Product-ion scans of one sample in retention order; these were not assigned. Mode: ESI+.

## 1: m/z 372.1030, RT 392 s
73.0463:22 74.0476:5 98.9856:8 102.0611:6 129.0549:6 149.0411:14 190.1256:6 206.0157:6 207.0338:2 222.9372:15 230.0477:6 248.9845:2 249.9820:4 249.9976:4 250.9658:19 251.9653:67 266.0073:30 266.9978:64 268.0031:100 269.9922:10 281.0499:12 282.0473:19 285.0124:12 340.0406:5 355.1056:8 356.0710:96

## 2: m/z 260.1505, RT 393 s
55.0605:3 84.9629:8 119.0614:10 131.0663:21 132.0022:21 160.0924:17 170.0630:12 187.0993:100 196.0843:45

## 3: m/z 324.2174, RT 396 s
149.0206:100 197.1082:5 201.0442:16 201.0628:5 221.1035:6 279.0999:37 306.1776:20

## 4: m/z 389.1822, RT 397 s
73.0484:10 115.0474:12 128.0604:10 129.0493:3 130.0551:26 141.0622:7 143.0668:36 147.9949:11 156.0846:22 158.0950:100 168.0805:45 170.0559:17 170.0642:8 172.8523:11 185.1085:20 196.0680:8 196.0833:24 214.0872:17 222.9414:13 249.9886:18 266.9898:9 267.9899:19 268.0066:7 282.0598:5 372.1138:11 389.1809:6

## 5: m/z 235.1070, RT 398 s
57.0701:7 72.9380:25 84.9609:27 98.9731:77 130.0632:33 130.8975:100 134.8934:11 148.9053:47 148.9182:12 152.9020:36 162.0518:37 176.0611:26 180.9017:39

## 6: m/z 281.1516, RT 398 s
118.0594:8 123.0415:12 124.9927:17 132.9060:4 136.0751:100 149.0269:41 150.0276:64 151.0266:14 151.0717:14 167.9192:5 179.0048:5 180.8989:10 193.0919:21 193.9135:5 207.0327:11 248.9933:18

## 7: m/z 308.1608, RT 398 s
55.9335:8 77.0375:5 77.0427:14 103.0521:42 116.0703:22 120.0836:100 143.9488:19 161.0911:26 217.0906:54 290.1397:9 308.1637:27

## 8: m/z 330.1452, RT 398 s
55.0562:12 72.0851:100 109.0282:79 114.0938:72 177.9867:22 271.0602:28

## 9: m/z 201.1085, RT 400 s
55.9388:21 56.9455:71 72.9369:13 72.9419:4 79.0581:9 97.9685:100 105.0770:11 106.0761:32 117.0573:11 141.9595:6

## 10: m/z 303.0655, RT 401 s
70.0688:13 84.0780:8 84.9608:28 121.0623:9 140.0040:3 187.0361:3 187.0442:9 197.0053:3 257.0363:3 257.0594:100

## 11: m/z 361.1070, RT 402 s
84.0418:3 150.9815:21 157.0128:2 201.0448:2 243.0787:2 274.0325:8 315.0994:100 315.1282:6 333.1154:9 361.1017:30

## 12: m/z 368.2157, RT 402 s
90.0924:5 368.2138:100

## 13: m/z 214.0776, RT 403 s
55.0583:4 84.9601:13 90.9007:5 128.0477:44 130.0675:8 132.9057:11 139.0448:23 140.0725:34 140.1052:23 154.0642:45 166.0647:19 167.0647:6 167.0811:19 168.0758:100 172.0788:32

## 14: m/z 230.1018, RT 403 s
56.0533:12 56.9672:9 59.0509:12 73.0273:5 79.0573:8 84.0456:100 87.0429:29 87.0516:9 101.0612:47 103.0601:4 108.0812:4 118.9222:6 130.0464:7 140.0568:9 148.9066:11 152.8961:10 170.0839:40 182.0836:10 188.0869:62 188.1210:3 189.1318:32 212.1303:6

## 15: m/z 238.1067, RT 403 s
55.0172:21 55.9346:20 72.9381:7 89.9365:17 100.9393:9 115.9586:7 124.0377:100 131.0684:10 146.0511:5

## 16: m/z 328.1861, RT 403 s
55.0578:31 72.0832:51 77.0428:4 84.0406:30 98.9847:30 118.0891:25 154.0667:6 183.1148:100 203.0822:26 211.1110:7

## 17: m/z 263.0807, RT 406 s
55.9363:2 56.9703:41 70.0655:30 70.0735:7 71.9551:10 77.0423:13 82.9819:5 93.0725:17 98.9754:12 103.0560:60 107.9038:15 116.0723:67 116.9948:6 120.0795:100 129.0158:10 130.0708:15 130.9994:41 132.0826:10 142.9945:21 148.9529:11 153.0229:15 175.9799:12 177.9945:12 201.8873:17 217.0379:33

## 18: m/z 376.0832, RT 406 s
55.9353:8 72.9364:19 101.0571:7 115.9599:4 131.9504:72 143.9880:4 147.9882:14 158.0971:5 161.9657:5 171.9794:44 189.9947:100 226.0647:17 234.0110:88 270.9919:43 276.0566:43

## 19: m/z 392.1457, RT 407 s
57.0717:11 71.0871:5 74.0234:6 84.0446:4 98.9586:4 120.0839:25 134.0444:18 149.0251:100 150.0250:73 186.0863:24 231.1088:31 259.1051:7

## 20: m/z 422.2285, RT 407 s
69.0690:5 82.0627:7 86.0987:34 100.0754:20 175.0587:16 213.1587:100 231.1140:14 241.1629:21 290.0822:3 295.1643:17

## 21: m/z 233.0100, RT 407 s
56.9423:7 56.9471:5 69.0714:27 72.9380:16 77.0390:8 98.9776:14 100.9350:13 110.9834:13 117.0581:34 118.0611:7 119.0664:14 120.0722:7 128.0457:11 129.0638:11 130.0686:7 131.0756:4 132.0712:36 142.0740:4 143.0718:53 144.0776:74 145.0814:100 155.0614:12 156.0680:26 156.0842:12 157.0014:16 158.0781:8 158.0900:38 158.0992:12 159.1002:67 160.1009:60 167.0646:4 168.0730:4 169.0804:70 170.0919:49 190.0777:13 216.1013:9

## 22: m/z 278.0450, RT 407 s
55.9378:10 56.0544:7 56.9444:3 70.0635:3 72.9375:78 83.9694:12 86.9497:25 87.9593:3 89.9401:5 100.9280:7 114.9505:41 115.9560:100 116.9550:7 116.9909:4 117.0695:14 126.9442:8 128.9985:11 137.0773:4 144.9543:12 145.0007:12 145.9539:12 145.9677:32 154.9420:12 159.0095:4 159.0202:17 163.9772:60 196.0981:47 204.0093:14 205.1346:19 214.0327:5

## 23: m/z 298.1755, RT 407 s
127.0877:13 180.0053:3 190.9988:11 192.0033:5 193.9805:3 202.9957:5 205.0255:11 206.0195:11 206.0776:11 207.0329:6 249.9909:41 252.0538:9 266.0119:31 266.0242:14 282.0532:100 298.1727:42

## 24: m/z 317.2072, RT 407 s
55.9378:5 73.9437:11 79.0594:20 84.0830:100 89.9432:12 130.0868:16 136.9229:18 157.9995:12 254.1677:10 254.1812:10

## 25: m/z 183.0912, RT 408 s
55.9366:8 56.9456:18 65.0402:2 67.9432:4 71.9302:4 72.9361:5 77.0387:2 77.0425:3 89.0384:5 89.0452:2 96.9320:1 97.9697:11 98.9838:2 100.9351:4 105.0304:2 105.0435:2 113.0341:1 115.0534:49 116.0469:2 128.0562:3 140.0509:7 141.0490:3 141.0573:7 141.9633:3 142.0623:4 154.0660:3 154.0739:1 166.0675:1 168.0682:7 181.0700:6 181.0789:1 183.0900:100

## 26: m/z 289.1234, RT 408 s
85.0417:7 86.0265:3 87.0031:10 110.9745:3 114.9973:100 119.0708:3 125.0260:7 128.0598:9 131.0054:4 133.0069:61 133.0844:13 141.0573:4 143.0734:8 144.0775:24 145.0857:9 156.0727:4 157.0429:8 158.0925:31 159.1012:52 168.0727:8 169.0854:16 170.0613:4 175.0544:53 185.0838:17 185.1058:2 186.1109:6 243.1130:17 261.1036:5

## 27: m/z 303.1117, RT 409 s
56.9649:47 84.9601:13 110.9716:13 125.0252:3 143.0366:65 143.0758:7 153.0192:100 158.1015:8 159.0977:22 166.9310:12 171.0238:8 171.0374:41 176.1082:8 184.9479:13 199.0639:18 211.1428:54 213.0964:14 225.0749:5 229.1032:7 257.0602:20 257.0987:35 257.1315:15

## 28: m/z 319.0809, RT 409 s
55.9380:12 56.9451:18 69.0748:4 72.9382:38 89.9410:40 90.9364:9 102.9496:57 110.9478:10 115.9591:38 128.9983:45 142.0029:17 156.9891:12 157.0510:12 158.0083:35 159.0098:100 163.9158:24 187.0067:13 212.0070:14 227.0650:92 273.0286:15 273.0671:23 273.0858:23 319.0803:25

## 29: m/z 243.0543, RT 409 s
56.9640:6 56.9706:15 64.9692:2 66.9873:31 71.9535:24 80.9998:10 107.0201:6 110.9747:100 153.0197:12 181.0785:11 187.1215:11

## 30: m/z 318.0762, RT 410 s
55.9371:58 56.9459:10 71.9310:11 72.9388:28 73.9460:15 74.9540:10 82.9612:7 84.0827:12 87.9602:8 89.9409:27 100.9288:6 101.9395:5 102.9479:10 110.9501:11 112.9685:7 115.9547:5 124.9686:16 127.9893:22 128.9622:11 139.9908:7 140.9993:6 142.9775:51 143.9433:6 156.9970:10 157.9996:57 171.9764:10 176.0129:76 183.9728:8 185.9932:15 194.0225:6 204.0073:18 211.0023:40 222.0175:7 226.0647:100 254.0596:6 262.0881:30

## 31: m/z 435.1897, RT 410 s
56.9697:22 125.0249:18 143.0386:49 153.0208:67 171.0341:66 211.1140:15 217.0395:8 217.0514:6 229.1068:9 229.1183:6 231.0561:8 257.0647:4 257.1033:100 285.1031:5 303.1119:75 321.1229:7 336.0864:10

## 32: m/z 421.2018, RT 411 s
110.9731:7 114.9959:42 128.8892:5 132.9982:12 133.0077:41 158.0909:8 175.0543:59 211.0561:9 211.0883:7 243.1273:2 253.1097:20 261.1255:66 269.0580:5 271.1071:15 289.1217:100 355.0281:26 357.0319:15 403.1298:6

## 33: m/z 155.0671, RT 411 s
55.9349:24 56.9665:6 67.9355:3 67.9413:6 68.9454:12 72.9382:100 81.0680:20 85.9448:10 118.9208:4

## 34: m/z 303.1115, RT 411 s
56.9688:34 71.9563:5 82.9841:12 84.9609:27 99.0534:10 110.9761:7 116.0595:7 125.0266:38 132.0803:7 143.0380:56 143.0827:16 144.0767:27 153.0214:100 158.0949:41 159.0951:8 159.1102:4 166.9344:8 171.0133:13 171.0337:64 189.0310:18 257.0547:16 257.0948:16 280.9981:11

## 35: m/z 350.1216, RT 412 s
56.9672:38 73.0643:8 84.9596:23 110.9771:22 125.0302:31 143.0396:5 144.0389:30 153.0244:79 154.0216:9 172.0455:12 176.0708:12 217.0374:81 218.0267:27 218.0459:27 230.1176:14 258.1169:48 262.1268:56 304.1162:100

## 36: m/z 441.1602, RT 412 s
80.9435:3 98.9610:15 128.9645:22 128.9766:7 135.0034:11 152.9643:8 167.0173:25 177.0500:39 184.8574:18 185.0310:78 195.0238:14 207.0523:52 213.0228:100 213.0440:19 253.0962:18 263.1289:32 281.0762:22 281.0968:8 289.1206:28 299.0942:65 309.1224:11 327.0974:68

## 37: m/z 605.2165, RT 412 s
198.9968:5 226.9842:8 226.9952:11 315.9157:3 341.0548:15 341.0673:5 359.0770:5 473.1328:100 491.1627:5

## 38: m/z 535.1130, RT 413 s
156.8884:14 224.9606:3 228.9117:12 242.9585:25 270.9445:10 270.9576:10 339.0176:11 355.0003:12 357.0266:100 375.0423:12 403.0283:66 489.0867:9 489.1075:25 489.1335:23

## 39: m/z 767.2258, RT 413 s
230.9375:12 317.0128:16 345.0135:15 372.9952:57 373.0355:21 391.0085:4 503.0644:8 505.0732:100

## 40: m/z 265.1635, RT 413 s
56.9675:3 69.0717:100 77.0454:5 87.0816:34 98.9825:4 109.9064:8 110.9754:6 128.8893:2 133.0845:11 208.0313:11

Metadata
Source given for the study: vinegar
Acquired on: Agilent 5977B,  TripleTOF5600
Material: commercial vinegar
Dataset: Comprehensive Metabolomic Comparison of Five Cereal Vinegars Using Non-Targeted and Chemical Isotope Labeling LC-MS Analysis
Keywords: GC-MS, LC-MS
